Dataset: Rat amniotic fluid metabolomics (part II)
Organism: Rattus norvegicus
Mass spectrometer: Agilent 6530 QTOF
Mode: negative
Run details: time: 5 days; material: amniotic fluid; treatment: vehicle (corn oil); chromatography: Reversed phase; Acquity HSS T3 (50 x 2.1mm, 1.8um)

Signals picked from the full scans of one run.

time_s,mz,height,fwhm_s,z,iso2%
1346,140.986,9.4e2,15,-,-
1347,524.337,2.5e3,3,1,-
1347,198.931,1.9e3,22,-,-
1347,608.341,1.8e3,3,-,-
1347,555.105,1.2e3,5,-,-
1347,427.258,9.7e2,10,-,-
1347,743.321,9.4e2,3,-,-
1347,423.275,4.5e3,3,1,-
1347,606.334,2.8e3,3,-,-
1347,684.348,1.5e3,4,-,-
1347,504.274,1.4e3,2,-,-
1348,389.248,3.8e3,2,-,-
1348,653.403,1.4e3,2,-,-
1348,623.093,9.4e2,7,-,-
1348,377.445,1.6e3,11,-,-
1348,371.237,1.1e3,14,-,-
1348,138.896,9.8e2,12,-,-
1348,313.170,9.4e2,7,-,-
1349,504.149,1.5e3,15,-,-
1349,445.208,1.6e3,9,-,-
1349,431.182,1.4e3,5,1,-
1350,516.321,1.9e3,4,-,-
1350,655.418,1.3e3,3,-,-
1350,592.363,5.0e3,3,1,-
1350,325.219,2.9e3,2,-,-
1350,395.248,1.5e3,6,-,-
1350,594.348,1.5e3,3,-,-
1350,345.205,1.3e3,2,-,-
1350,494.110,1.3e3,9,-,-
1350,363.239,1.2e3,8,-,-
1351,102.944,3.0e3,4,-,-
1351,504.309,1.4e3,3,-,-
1351,365.240,1.4e3,5,-,-
1351,207.836,1.4e3,7,-,-
1351,182.899,1.0e3,26,-,-
1351,582.334,9.6e2,3,-,-
1351,231.931,9.5e2,12,-,-
1351,642.372,9.2e2,4,-,-
1351,347.260,4.2e3,3,1,-
1351,518.153,1.3e3,12,-,-
